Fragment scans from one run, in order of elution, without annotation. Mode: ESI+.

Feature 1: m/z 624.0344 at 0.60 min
622.029 | 1000
540.005 | 126
477.989 | 63
393.970 | 61
558.015 | 58
624.037 | 37
475.990 | 33
455.986 | 30
541.005 | 29
415.968 | 25

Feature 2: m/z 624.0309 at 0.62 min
622.029 | 1000
540.006 | 145
477.989 | 67
558.016 | 67
475.994 | 50
393.970 | 44
455.985 | 39
413.975 | 38
624.032 | 34
415.970 | 33

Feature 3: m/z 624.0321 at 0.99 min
622.029 | 1000
540.005 | 135
477.988 | 69
558.016 | 56
393.972 | 45
455.987 | 44
475.994 | 38
624.034 | 28
415.975 | 27
413.977 | 26

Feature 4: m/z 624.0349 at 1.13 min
622.029 | 1000
540.004 | 155
477.988 | 76
558.014 | 55
393.969 | 51
455.986 | 43
624.034 | 43
475.994 | 42
415.974 | 40
331.953 | 32

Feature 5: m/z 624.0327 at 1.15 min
622.029 | 1000
540.006 | 161
477.989 | 95
558.017 | 67
455.985 | 55
393.970 | 52
475.991 | 35
624.035 | 31
415.969 | 31
541.005 | 29

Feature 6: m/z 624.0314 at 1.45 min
622.029 | 1000
540.006 | 170
477.990 | 64
558.014 | 60
475.992 | 47
624.032 | 42
393.970 | 41
413.974 | 35
455.991 | 34
415.976 | 30

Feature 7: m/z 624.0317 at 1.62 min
622.028 | 1000
540.004 | 135
558.016 | 54
477.987 | 54
393.969 | 46
475.993 | 37
455.987 | 37
624.031 | 31
413.977 | 30
541.006 | 28

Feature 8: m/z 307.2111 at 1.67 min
137.008 | 1000
153.003 | 698
171.013 | 576
121.013 | 519
155.021 | 297
223.118 | 218
239.110 | 208
138.002 | 171
172.019 | 168
305.146 | 155

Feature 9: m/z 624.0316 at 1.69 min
622.029 | 1000
540.007 | 130
558.015 | 63
477.988 | 62
475.992 | 57
393.969 | 49
455.986 | 41
413.976 | 32
331.951 | 29
624.031 | 26

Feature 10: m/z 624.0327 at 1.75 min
622.028 | 1000
540.005 | 172
477.992 | 63
558.016 | 50
393.970 | 46
624.036 | 37
475.994 | 37
331.950 | 32
455.989 | 31
415.973 | 30

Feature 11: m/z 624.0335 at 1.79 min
622.028 | 1000
540.004 | 133
477.989 | 59
455.986 | 55
393.971 | 47
475.992 | 46
558.015 | 43
415.971 | 36
624.030 | 28
541.011 | 21

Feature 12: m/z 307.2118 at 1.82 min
121.013 | 1000
137.008 | 989
171.013 | 829
153.003 | 685
155.017 | 365
154.002 | 299
223.117 | 229
123.012 | 157
118.996 | 143
122.013 | 141

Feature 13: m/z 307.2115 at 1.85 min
137.008 | 1000
121.014 | 916
153.003 | 769
171.014 | 587
155.019 | 447
223.115 | 167
122.014 | 160
138.986 | 136
118.998 | 135
138.010 | 132

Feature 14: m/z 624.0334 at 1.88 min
622.029 | 1000
540.006 | 128
477.990 | 65
558.016 | 54
393.971 | 41
475.993 | 41
455.990 | 38
624.034 | 38
415.973 | 28

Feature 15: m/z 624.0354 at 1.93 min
622.028 | 1000
540.006 | 188
477.988 | 69
558.014 | 49
393.967 | 46
624.036 | 39
455.988 | 35
475.991 | 29
413.981 | 26
287.948 | 26

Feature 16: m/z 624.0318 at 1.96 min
622.030 | 1000
540.006 | 164
477.987 | 66
393.971 | 56
558.015 | 56
455.986 | 43
475.994 | 39
624.031 | 29
415.968 | 27
541.007 | 26

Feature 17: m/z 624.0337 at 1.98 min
622.028 | 1000
540.005 | 152
477.991 | 65
558.017 | 50
624.031 | 37
455.988 | 35
475.991 | 35
393.973 | 32
413.974 | 32
351.958 | 30

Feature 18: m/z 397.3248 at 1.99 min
379.315 | 1000
380.316 | 231
356.199 | 155
397.327 | 155
189.038 | 137
183.950 | 121
323.850 | 121
194.978 | 120
119.883 | 116
332.231 | 115

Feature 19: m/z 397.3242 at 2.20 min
379.313 | 1000
380.316 | 386
397.323 | 165
381.311 | 81
284.257 | 71
172.133 | 55
115.956 | 48
133.097 | 48
118.966 | 47
381.354 | 46

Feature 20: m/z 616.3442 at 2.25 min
286.067 | 1000
98.982 | 418
268.054 | 384
243.024 | 329
152.070 | 289
207.008 | 284
288.073 | 262
287.072 | 255
313.263 | 243
184.043 | 234

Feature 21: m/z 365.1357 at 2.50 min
365.135 | 1000
319.220 | 249
229.055 | 199
167.013 | 189
326.208 | 159
322.155 | 155
343.157 | 145
302.027 | 141
178.998 | 140
228.060 | 134

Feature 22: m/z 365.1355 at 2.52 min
365.135 | 1000
244.107 | 220
327.222 | 170
243.092 | 144
325.214 | 138
327.196 | 138
174.989 | 100
170.972 | 89
218.961 | 89
279.138 | 89

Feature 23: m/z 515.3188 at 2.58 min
515.319 | 1000
301.141 | 132
149.023 | 57
513.474 | 56
194.096 | 43
256.994 | 43
130.996 | 41
243.226 | 40
343.230 | 40
291.050 | 40

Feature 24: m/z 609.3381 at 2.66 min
609.337 | 1000
328.234 | 235
607.320 | 204
307.224 | 199
321.238 | 160
313.212 | 152
606.424 | 142
327.227 | 132
329.236 | 126
355.184 | 123

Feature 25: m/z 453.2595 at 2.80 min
453.258 | 1000
451.258 | 193
371.152 | 187
187.040 | 159
374.226 | 150
339.187 | 136
271.124 | 128
231.244 | 119
400.314 | 119
368.725 | 116

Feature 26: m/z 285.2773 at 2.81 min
135.117 | 1000
145.105 | 762
210.886 | 730
189.162 | 525
267.201 | 480
153.127 | 470
123.076 | 434
215.146 | 429
201.131 | 411
212.161 | 411

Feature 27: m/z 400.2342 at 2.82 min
169.031 | 1000
173.018 | 1000
388.233 | 1000
170.996 | 867
339.184 | 817
151.060 | 765
143.091 | 745
231.062 | 745
296.293 | 745
182.108 | 735

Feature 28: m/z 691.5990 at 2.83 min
691.598 | 1000
321.239 | 548
322.245 | 96
689.446 | 50
160.940 | 41
266.961 | 37
475.388 | 37
322.309 | 36
335.249 | 36
275.073 | 36

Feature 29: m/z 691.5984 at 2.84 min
691.599 | 1000
321.239 | 590
322.245 | 159
345.236 | 55
351.259 | 53
405.232 | 53
361.202 | 49
447.424 | 46
576.136 | 45
689.477 | 44

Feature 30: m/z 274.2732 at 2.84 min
274.274 | 1000
203.144 | 307
256.262 | 220
159.110 | 194
147.120 | 179
199.150 | 158
177.163 | 145
133.103 | 135
145.096 | 134
157.096 | 134

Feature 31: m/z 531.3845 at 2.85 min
531.384 | 1000
198.970 | 243
195.102 | 102
529.259 | 100
529.350 | 87
163.073 | 64
195.007 | 63
338.207 | 63
274.219 | 62
226.092 | 61

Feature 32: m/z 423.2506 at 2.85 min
189.003 | 1000
173.012 | 777
174.990 | 682
158.992 | 515
355.192 | 457
377.220 | 437
203.021 | 379
130.998 | 376
181.050 | 369
176.989 | 368

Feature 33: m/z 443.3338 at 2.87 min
443.332 | 1000
441.304 | 82
191.100 | 81
441.285 | 72
327.230 | 60
441.247 | 57
131.087 | 56
147.089 | 55
199.032 | 55
272.094 | 55

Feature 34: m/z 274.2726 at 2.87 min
274.274 | 1000
256.264 | 298
203.141 | 287
177.164 | 177
198.117 | 171
161.127 | 166
258.189 | 152
188.119 | 150
204.141 | 135
163.106 | 121

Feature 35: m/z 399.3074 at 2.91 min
399.307 | 1000
285.221 | 188
133.067 | 185
185.009 | 172
177.984 | 138
287.236 | 138
110.024 | 131
388.230 | 130
189.122 | 129
267.035 | 110

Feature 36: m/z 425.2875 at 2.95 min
425.285 | 1000
189.004 | 336
174.988 | 270
176.985 | 158
359.213 | 142
141.019 | 135
158.996 | 132
199.019 | 132
173.008 | 130
160.974 | 125

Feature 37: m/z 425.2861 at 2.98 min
425.287 | 1000
189.004 | 388
157.015 | 312
185.008 | 252
174.990 | 232
167.032 | 231
160.991 | 226
170.997 | 219
184.982 | 215
359.207 | 194

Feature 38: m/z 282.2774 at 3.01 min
134.096 | 1000
210.129 | 493
211.136 | 318
202.866 | 293
228.899 | 274
210.880 | 243
215.888 | 214
121.096 | 208
157.105 | 200
133.102 | 198

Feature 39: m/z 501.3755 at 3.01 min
501.372 | 1000
499.319 | 155
235.870 | 95
309.056 | 94
385.191 | 91
123.081 | 90
197.067 | 89
226.962 | 87
231.062 | 87
201.123 | 84

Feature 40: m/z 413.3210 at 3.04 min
413.322 | 1000
301.140 | 282
237.111 | 207
185.004 | 185
411.466 | 166
302.151 | 133
192.993 | 121
256.274 | 121
179.128 | 119
265.031 | 118

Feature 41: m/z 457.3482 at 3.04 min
457.349 | 1000
455.360 | 168
455.274 | 118
194.007 | 102
175.121 | 97
143.086 | 89
246.947 | 89
133.972 | 88
291.905 | 88
176.986 | 85

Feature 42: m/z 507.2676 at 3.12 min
195.002 | 1000
313.270 | 645
257.243 | 296
479.204 | 278
222.933 | 230
176.990 | 186
137.132 | 182
301.019 | 171
287.177 | 167
460.166 | 165

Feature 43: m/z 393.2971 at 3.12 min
149.024 | 1000
174.989 | 966
173.009 | 873
189.004 | 723
158.994 | 593
170.994 | 586
156.978 | 503
153.022 | 487
177.004 | 417
185.011 | 404

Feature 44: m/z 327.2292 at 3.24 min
327.229 | 1000
325.210 | 264
233.899 | 220
217.882 | 212
238.878 | 205
215.888 | 196
235.899 | 188
228.890 | 184
230.932 | 184
115.957 | 179

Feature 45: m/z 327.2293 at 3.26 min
327.228 | 1000
261.934 | 210
263.887 | 197
238.875 | 176
192.878 | 173
217.885 | 167
215.890 | 156
256.897 | 152
174.986 | 144
241.153 | 140

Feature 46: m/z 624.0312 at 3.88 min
622.028 | 1000
540.007 | 186
477.987 | 101
558.020 | 73
413.977 | 45
541.011 | 42
475.993 | 42
331.953 | 39
415.970 | 36
624.036 | 35

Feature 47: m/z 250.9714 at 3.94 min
115.959 | 1000
113.963 | 269
133.970 | 237
116.966 | 228
204.888 | 139
229.994 | 118
97.989 | 117
206.884 | 112
137.055 | 111
123.053 | 108

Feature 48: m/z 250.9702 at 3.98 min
115.960 | 1000
133.968 | 238
151.974 | 149
113.963 | 132
97.988 | 113
149.017 | 111
223.954 | 111
170.030 | 99
148.898 | 95
218.878 | 91

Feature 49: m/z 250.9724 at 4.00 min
115.960 | 1000
133.969 | 382
170.960 | 161
113.963 | 112
115.903 | 97
121.090 | 97
114.962 | 92
133.990 | 88
116.969 | 87
99.985 | 86

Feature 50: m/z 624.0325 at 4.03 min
622.029 | 1000
540.005 | 151
477.991 | 76
393.971 | 58
475.994 | 50
558.014 | 44
413.979 | 38
455.990 | 35
624.031 | 34
331.953 | 33

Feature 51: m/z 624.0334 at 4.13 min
622.029 | 1000
540.006 | 190
477.988 | 93
558.018 | 77
393.972 | 57
455.986 | 53
475.996 | 48
624.033 | 39
541.012 | 33
415.970 | 27

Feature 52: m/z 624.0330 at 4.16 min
622.029 | 1000
540.005 | 143
477.988 | 61
558.016 | 53
475.994 | 39
415.974 | 37
455.986 | 34
624.036 | 33
393.971 | 29
331.953 | 27

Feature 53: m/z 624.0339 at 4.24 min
622.029 | 1000
540.004 | 180
477.988 | 75
558.014 | 58
475.995 | 37
393.970 | 35
624.032 | 32
415.973 | 31
455.987 | 28
413.978 | 28

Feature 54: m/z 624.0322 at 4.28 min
622.029 | 1000
540.005 | 156
558.019 | 67
477.989 | 50
393.971 | 41
455.987 | 38
413.976 | 33
475.992 | 31
289.940 | 22
541.008 | 21

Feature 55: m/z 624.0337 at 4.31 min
622.027 | 1000
540.005 | 129
558.014 | 64
477.988 | 53
393.969 | 49
475.990 | 44
415.971 | 35
455.988 | 33
624.035 | 30
413.976 | 27

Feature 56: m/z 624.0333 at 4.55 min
622.028 | 1000
540.005 | 143
477.989 | 94
558.014 | 55
393.973 | 46
624.035 | 42
455.986 | 35
541.007 | 29
415.973 | 27
413.976 | 27

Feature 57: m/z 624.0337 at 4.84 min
622.028 | 1000
540.005 | 163
477.988 | 65
558.016 | 44
393.969 | 42
455.987 | 37
475.995 | 33
541.005 | 29
624.034 | 27
415.975 | 25

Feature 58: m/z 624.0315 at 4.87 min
622.029 | 1000
540.007 | 152
558.012 | 53
475.990 | 52
477.991 | 51
455.985 | 41
393.972 | 37
413.974 | 33
541.007 | 29
415.972 | 28

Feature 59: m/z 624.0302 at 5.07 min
622.029 | 1000
540.005 | 178
558.016 | 58
477.989 | 53
393.970 | 46
475.992 | 45
455.989 | 40
351.959 | 31
413.975 | 28
415.973 | 24

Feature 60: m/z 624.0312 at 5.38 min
622.029 | 1000
540.005 | 140
477.988 | 52
558.020 | 49
393.970 | 44
455.990 | 41
475.993 | 38
415.971 | 31
541.003 | 29
353.957 | 29

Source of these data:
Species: Homo sapiens
MS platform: maXis
Study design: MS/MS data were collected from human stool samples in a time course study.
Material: stool
Method: maXis instrument, MS/MS
Data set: Human Stool Study from Human Stool
Tags: Human, Time Course, Stool
